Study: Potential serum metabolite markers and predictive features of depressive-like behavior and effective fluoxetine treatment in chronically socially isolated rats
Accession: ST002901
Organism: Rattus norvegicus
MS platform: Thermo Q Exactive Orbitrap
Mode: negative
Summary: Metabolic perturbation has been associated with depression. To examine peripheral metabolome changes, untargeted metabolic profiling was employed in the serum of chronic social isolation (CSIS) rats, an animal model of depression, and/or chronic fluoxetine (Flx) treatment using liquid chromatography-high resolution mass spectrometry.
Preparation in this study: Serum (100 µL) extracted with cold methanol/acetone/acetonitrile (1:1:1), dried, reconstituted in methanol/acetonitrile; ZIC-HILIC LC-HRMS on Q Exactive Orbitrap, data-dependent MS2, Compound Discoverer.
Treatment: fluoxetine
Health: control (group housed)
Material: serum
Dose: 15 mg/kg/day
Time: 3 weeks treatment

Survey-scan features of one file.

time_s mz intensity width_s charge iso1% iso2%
215 163.0622 2.5e5 13 - - -
215 162.0570 2.4e5 16 - - -
215 265.1474 2.3e5 16 - - -
215 99.0097 2.2e5 16 - - -
215 151.0411 1.8e5 19 - - -
215 130.0521 1.8e5 16 - - -
215 89.0469 1.7e5 23 - - -
215 246.0076 1.5e5 23 - - -
215 105.0204 1.4e5 19 - - -
215 125.9302 1.3e5 23 - - -
215 144.9245 1.3e5 23 - - -
215 79.9551 1.1e5 19 - - -
215 63.9925 1.1e5 19 - - -
215 221.0119 1.0e5 26 - - -
215 178.8812 9.7e4 19 - - -
215 89.0325 8.9e4 19 - - -
215 309.1744 7.7e4 23 - - -
215 171.9778 7.5e4 13 - - -
218 296.9376 4.4e5 19 - - -
218 407.0284 3.7e5 10 - - -
218 134.8959 2.9e5 26 - - -
221 456.9515 3.7e5 16 - - -
228 185.0229 3.2e5 13 - - -
228 239.0774 1.8e5 16 - - -
228 160.9924 1.2e5 16 - - -
228 297.1188 6.1e4 13 - - -
228 308.1172 3.0e4 20 - - -
228 135.0304 2.8e4 49 - - -
231 203.9977 3.3e5 23 1 8 -
231 91.0043 3.3e5 26 - - -
231 230.0129 2.5e5 23 1 8 -
231 212.0417 2.0e5 16 - - -
231 301.9586 1.8e5 13 - - -
231 116.0366 1.4e5 13 - - -
231 144.0677 1.3e5 16 - - -
231 182.0315 1.1e5 42 - - -
231 257.0780 9.4e4 13 - - -
231 74.0249 7.1e4 13 - - -
231 289.0021 7.0e4 16 - - -
231 196.0457 6.5e4 33 - - -
231 197.8085 5.6e4 13 - - -
231 195.8114 5.4e4 13 - - -
231 190.0186 4.9e4 16 - - -
231 306.1013 4.5e4 36 - - -
231 150.0361 4.2e4 16 - - -
231 170.0467 3.9e4 13 - - -
231 196.0548 3.0e4 16 - - -
231 84.0459 2.6e4 13 - - -
231 275.1134 2.4e4 26 - - -
231 104.0364 2.2e4 16 - - -
231 259.9868 2.0e4 16 - - -
231 232.0827 1.8e4 39 - - -
231 223.0575 1.7e4 29 - - -
231 287.1247 1.6e4 13 - - -
231 307.1397 1.5e4 13 - - -
231 273.0338 1.5e4 19 - - -
234 244.0634 2.0e5 16 - - -
234 274.0738 1.1e5 16 - - -
234 251.0521 7.1e4 13 - - -
234 248.9218 5.1e4 29 - - -
234 320.0732 5.1e4 13 - - -
234 243.0669 4.3e4 16 - - -
234 223.0092 3.1e4 26 - - -
234 273.0774 2.8e4 13 - - -
234 203.0569 2.8e4 16 - - -
234 254.0387 2.4e4 29 - - -
234 122.8955 2.3e4 26 - - -
234 292.0859 2.2e4 33 - - -
234 216.8774 2.1e4 26 - - -
234 330.0765 1.8e4 13 - - -
234 249.0074 1.4e4 16 - - -
234 281.0875 1.2e4 29 - - -
234 124.0415 1.2e4 39 - - -
238 277.0734 3.7e5 19 1 9 -
238 246.0666 2.9e5 29 - - -
238 202.0728 1.0e5 16 - - -
238 204.0882 9.6e4 13 - - -
238 276.0771 9.0e4 26 - - -
238 307.0841 8.3e4 19 - - -
238 248.0774 7.3e4 13 - - -
238 85.0299 6.2e4 16 - - -
238 181.0184 5.4e4 29 - - -
238 197.0461 5.2e4 13 - - -
238 89.0339 5.0e4 29 - - -
238 284.0887 4.4e4 13 - - -
238 305.0683 4.1e4 23 - - -
238 210.0261 3.8e4 13 - - -
238 408.1510 3.8e4 26 - - -
238 261.0784 3.6e4 46 - - -
238 173.0270 3.1e4 36 - - -
238 62.0007 3.1e4 13 - - -
238 114.0256 2.3e4 56 - - -
238 159.8878 1.9e4 23 - - -
238 132.0314 1.7e4 13 - - -
238 267.0468 1.6e4 23 - - -
238 260.0232 1.5e4 33 - - -
238 360.0571 1.4e4 23 - - -
238 267.0820 1.4e4 13 - - -
238 642.3852 1.1e4 23 - - -
241 216.0564 5.1e5 33 - - -
241 194.0428 3.4e5 16 - - -
241 88.0410 3.2e5 16 - - -
241 131.0474 3.1e5 16 - - -
241 92.0351 2.2e5 23 - - -
241 347.0843 2.0e5 16 - - -
241 233.0840 1.0e5 13 - - -
241 286.1407 9.4e4 19 - - -
241 275.0579 7.1e4 26 1 22 59
241 61.9750 5.4e4 23 - - -
241 358.0776 5.1e4 13 - - -
241 231.0683 4.9e4 33 - - -
241 201.0582 4.8e4 39 - - -
241 321.1011 4.7e4 13 - - -
241 279.0265 4.4e4 29 - - -
241 162.9409 4.2e4 23 - - -
241 233.0126 3.6e4 26 - - -
241 263.0939 3.4e4 10 - - -
241 137.0368 3.2e4 16 - - -
241 372.1774 2.7e4 23 - - -
241 291.0892 1.9e4 26 - - -
241 637.3957 1.7e4 19 - - -
241 233.0470 1.5e4 19 - - -
241 302.0144 1.0e4 13 - - -
244 295.0822 6.6e4 16 - - -
244 160.0413 6.1e4 29 - - -
244 351.0527 2.1e4 19 - - -
244 349.1364 2.1e4 16 - - -
244 886.5530 2.1e4 39 - - -
244 101.9348 1.7e4 39 - - -
244 307.0661 1.6e4 16 - - -
244 275.0163 1.3e4 19 - - -
244 259.0630 9.5e3 16 - - -
244 165.0202 9.2e3 33 - - -
247 239.9974 2.7e5 26 1 10 5
247 61.9865 2.2e5 20 - - -
247 115.9220 9.8e4 117 - - -
247 242.0342 7.8e4 13 - - -
247 161.9146 6.6e4 23 - - -
247 195.9065 5.4e4 19 - - -
247 250.0755 5.0e4 16 - - -
247 225.0443 4.0e4 16 - - -
247 61.9931 3.3e4 16 - - -
247 297.0613 2.3e4 19 - - -
247 298.0776 2.1e4 19 - - -
247 180.0129 2.0e4 23 - - -
247 857.5186 2.0e4 52 - - -
247 232.0080 2.0e4 36 - - -
247 255.9923 1.9e4 26 - - -
247 239.0523 1.9e4 16 - - -
247 461.0965 1.8e4 23 - - -
247 231.9437 1.7e4 19 - - -
247 419.2571 1.6e4 20 - - -
247 260.0019 1.5e4 23 - - -
247 251.0037 1.5e4 26 - - -
247 161.0021 1.1e4 16 - - -
251 103.0411 5.4e5 92 - - -
251 186.0462 5.0e5 33 1 7 22
251 220.0466 3.7e5 16 1 10 -
251 241.8992 3.6e5 19 - - -
251 129.0206 2.6e5 16 1 6 -
251 346.0777 2.2e5 13 - - -
251 62.9852 2.1e5 20 - - -
251 283.0821 1.9e5 20 - - -
251 245.0473 1.4e5 33 - - -
251 243.8992 1.2e5 16 - - -
251 214.8806 6.0e4 29 - - -
251 181.9960 5.0e4 13 - - -
251 93.0101 4.4e4 36 - - -
251 244.0510 3.7e4 36 - - -
251 366.0675 2.6e4 16 - - -
251 219.0571 2.6e4 36 - - -
251 154.0157 2.6e4 16 - - -
251 318.0635 1.9e4 26 - - -
251 118.0060 1.8e4 102 - - -
251 110.0009 1.7e4 33 - - -
251 190.0526 1.6e4 33 - - -
251 144.0313 1.6e4 36 - - -
251 158.0469 1.5e4 39 - - -
251 176.0030 1.4e4 13 - - -
251 107.0515 1.3e4 23 - - -
251 260.0822 1.2e4 33 - - -
251 230.0720 1.2e4 16 - - -
251 124.0164 1.2e4 53 - - -
251 183.8988 8.3e3 26 - - -
254 255.0179 1.5e5 13 - - -
254 314.0814 1.5e5 10 - - -
254 241.9768 1.3e5 13 - - -
254 89.0027 8.4e4 56 - - -
254 222.9921 6.6e4 13 - - -
254 583.2671 5.4e4 26 1 33 -
254 609.3647 4.9e4 20 - - -
254 333.0284 4.1e4 13 - - -
254 375.0866 3.4e4 13 - - -
254 435.0750 3.3e4 10 - - -
254 226.0217 3.3e4 13 - - -
254 343.9689 3.0e4 16 - - -
254 693.3455 2.5e4 23 - - -
254 172.0625 2.3e4 20 - - -
254 237.0367 2.2e4 33 - - -
254 274.0614 1.7e4 26 - - -
254 89.0122 1.7e4 99 - - -
254 226.0572 1.4e4 36 - - -
254 215.0678 1.4e4 20 - - -
254 225.8903 1.3e4 20 - - -
254 186.9152 9.8e3 26 - - -
254 415.2250 9.7e3 20 - - -
257 135.0464 3.5e5 16 1 7 -
257 179.0358 3.5e5 20 1 8 -
257 173.9874 3.9e4 17 - - -
261 512.2681 1.6e5 17 1 30 -
261 185.0229 1.2e5 23 - - -
261 71.0139 8.9e4 56 - - -
261 151.0081 4.3e4 17 - - -
261 187.0199 3.7e4 13 - - -
261 198.0415 2.7e4 17 - - -
261 391.2252 1.8e4 20 - - -
264 117.0207 5.7e5 53 - - -
264 89.0223 3.3e5 56 - - -
264 92.0351 2.7e5 43 - - -
264 129.0206 2.3e5 13 - - -
264 145.0782 2.3e5 20 1 8 -
264 133.0518 1.6e5 17 - - -
264 134.8959 1.6e5 23 - - -
264 197.8086 1.4e5 43 - - -
264 155.0031 1.2e5 17 1 11 -
264 251.0859 1.1e5 17 1 9 -
264 142.0520 1.1e5 20 - - -
264 218.9971 7.4e4 13 - - -
264 140.0114 7.3e4 13 - - -
264 231.0987 7.1e4 17 - - -
264 303.0719 7.1e4 26 - - -
264 166.0519 6.9e4 53 - - -
264 199.8057 6.4e4 53 - - -
264 398.1010 4.9e4 20 - - -
264 93.0101 4.8e4 43 - - -
264 716.2785 4.7e4 13 - - -
264 245.1142 4.0e4 17 - - -
264 377.1455 3.6e4 17 - - -
264 317.0696 3.1e4 13 - - -
264 119.0318 2.8e4 17 - - -
264 405.2128 2.4e4 17 - - -
264 135.0310 2.2e4 30 - - -
264 187.0493 2.2e4 30 - - -
264 738.2606 1.7e4 13 - - -
264 180.0167 1.7e4 13 - - -
264 303.0528 1.5e4 29 - - -
264 167.0359 1.4e4 13 - - -
264 90.0195 1.2e4 29 - - -
267 390.0677 2.9e5 17 1 16 5
267 227.9976 2.2e5 17 - - -
267 297.1189 8.1e4 23 - - -
267 545.0603 7.4e4 13 - - -
267 335.1348 6.3e4 20 - - -
267 451.9728 4.4e4 17 - - -
267 503.1036 4.3e4 13 - - -
267 447.1144 3.8e4 13 - - -
267 287.0901 3.7e4 13 - - -
267 733.2810 2.8e4 10 - - -
267 425.0899 2.6e4 13 - - -
267 157.0139 2.3e4 33 - - -
267 400.0976 1.5e4 26 - - -
270 122.9771 2.6e5 40 - - -
270 176.0573 1.4e5 23 - - -
270 711.2998 1.3e5 20 1 35 -
270 151.0410 1.0e5 20 - - -
270 363.0488 1.0e5 17 1 18 34
270 303.0179 8.9e4 23 - - -
270 429.9904 5.0e4 17 - - -
270 246.0076 4.7e4 23 - - -
270 225.9856 2.5e4 20 - - -
270 451.0553 1.6e4 13 - - -
270 611.1104 1.1e4 23 - - -
274 211.9877 7.8e4 20 - - -
274 677.1052 6.3e4 13 - - -
274 548.1441 4.6e4 17 - - -
274 157.0153 4.6e4 33 - - -
274 80.9651 4.3e4 13 - - -
274 60.0110 4.1e4 10 - - -
274 581.3323 3.4e4 23 1 32 -
274 794.3436 3.1e4 20 - - -
274 433.0557 2.7e4 13 - - -
274 79.9549 2.5e4 17 - - -
274 398.9360 2.4e4 23 - - -
274 399.0505 1.7e4 26 - - -
274 195.0338 1.7e4 56 - - -
274 725.2793 1.3e4 20 - - -
277 239.0775 9.5e4 30 - - -
277 79.9556 6.6e4 33 - - -
277 229.0487 6.6e4 17 - - -
277 188.9505 6.4e4 46 - - -
277 211.9838 4.4e4 20 - - -
277 409.0234 4.4e4 27 - - -
277 210.9945 3.5e4 17 - - -
277 267.0720 3.2e4 13 - - -
277 276.0181 3.2e4 20 - - -
277 273.0422 2.9e4 36 - - -
277 212.0255 2.4e4 23 - - -
277 145.0154 2.4e4 43 - - -
277 523.1253 2.0e4 13 - - -
277 124.9728 1.9e4 30 - - -
277 472.0001 1.4e4 17 - - -
280 442.0383 4.4e5 20 1 17 7
280 229.9766 3.9e5 20 1 7 5
280 134.8959 3.7e5 23 - - -
280 655.0484 3.4e5 20 1 35 15
280 86.0001 3.3e5 36 - - -
280 132.0466 3.3e5 20 - - -
280 79.9568 2.2e5 23 - - -
280 79.9573 2.1e5 16 - - -
280 388.0343 1.6e5 17 - - -
280 162.8401 1.4e5 20 - - -
280 496.2735 1.3e5 36 1 38 -
280 160.8429 1.3e5 17 - - -
280 638.0214 1.2e5 17 1 29 -
280 80.9656 1.1e5 10 - - -
280 178.8812 1.1e5 13 - - -
280 195.8114 9.3e4 69 - - -
280 150.9989 6.8e4 60 - - -
280 152.0364 5.8e4 20 - - -
280 345.0552 5.8e4 17 - - -
280 135.8959 4.5e4 23 - - -
280 164.8369 4.5e4 17 - - -
280 327.0446 4.5e4 13 - - -
280 718.5198 4.1e4 20 - - -
280 279.9894 4.0e4 26 - - -
280 240.9796 4.0e4 33 - - -
280 74.6775 3.9e4 13 - - -
280 736.1360 3.8e4 13 - - -
280 310.1160 3.7e4 17 - - -
280 470.0695 3.4e4 23 1 31 -
280 360.0394 3.3e4 23 - - -
280 150.0362 3.1e4 46 - - -
280 661.1105 2.9e4 13 - - -
280 150.0207 2.6e4 20 - - -
280 201.0233 2.5e4 36 - - -
280 885.0838 2.1e4 13 - - -
280 132.9014 1.8e4 33 - - -
280 201.8028 1.6e4 56 - - -
280 309.9701 1.5e4 17 - - -
280 125.8744 1.4e4 23 - - -
280 618.2242 1.4e4 23 - - -
280 194.0830 1.2e4 36 - - -
280 150.9925 9.5e3 46 - - -
280 74.0329 8.6e3 36 - - -
284 136.8928 8.1e4 30 - - -
284 445.0013 5.5e4 20 - - -
284 709.2837 5.1e4 20 1 36 -
284 677.0306 4.5e4 20 1 49 -
284 108.0467 4.0e4 20 - - -
284 115.0162 4.0e4 16 - - -
284 211.9688 3.9e4 20 - - -
284 491.0796 3.8e4 20 - - -
284 466.0445 3.0e4 20 - - -
284 660.0042 2.7e4 20 - - -
284 276.9845 1.4e4 17 - - -
287 563.0547 4.5e5 13 1 23 -
287 203.0376 3.1e5 33 - - -
287 446.9936 2.9e5 30 1 19 6
287 137.0368 2.7e5 17 - - -
287 202.0413 7.6e4 33 - - -
287 233.0476 6.9e4 26 - - -
287 350.0453 3.3e4 13 - - -
287 431.0766 3.1e4 13 - - -
287 462.9677 2.8e4 26 - - -
287 541.1605 2.5e4 16 - - -
287 386.0661 2.3e4 33 - - -
287 442.9856 2.3e4 13 - - -
287 512.0844 2.1e4 13 - - -
287 466.9838 1.4e4 13 - - -
290 299.0771 5.5e4 20 1 21 -
290 278.0702 3.4e4 30 - - -
290 269.9608 2.7e4 33 - - -
290 242.0129 2.4e4 30 - - -
294 173.0575 1.0e5 17 - - -
294 246.9917 7.1e4 23 - - -
294 209.0674 6.6e4 43 - - -
294 296.9797 6.6e4 17 - - -
294 387.0504 6.0e4 17 - - -
294 206.0135 4.5e4 20 - - -
294 410.0162 2.8e4 20 - - -
294 340.0107 2.3e4 13 - - -
294 253.0928 1.8e4 53 - - -
294 567.3174 1.4e4 17 - - -
297 218.0674 2.0e5 20 - - -
297 294.1018 7.4e4 23 - - -
297 199.0386 6.0e4 43 - - -
297 219.0323 5.5e4 33 - - -
297 293.1242 3.8e4 30 - - -
297 380.1747 3.8e4 96 - - -
297 277.0829 3.6e4 17 - - -
297 204.0409 2.0e4 43 - - -
297 445.1900 2.0e4 36 - - -
297 201.0354 1.8e4 33 - - -
297 165.0777 1.6e4 13 - - -
297 352.1431 1.6e4 30 - - -
297 247.0435 1.5e4 23 - - -
300 254.9932 7.6e4 20 - - -
300 220.9767 5.9e4 26 - - -
300 189.9978 2.2e4 70 - - -
300 857.5194 1.9e4 36 - - -
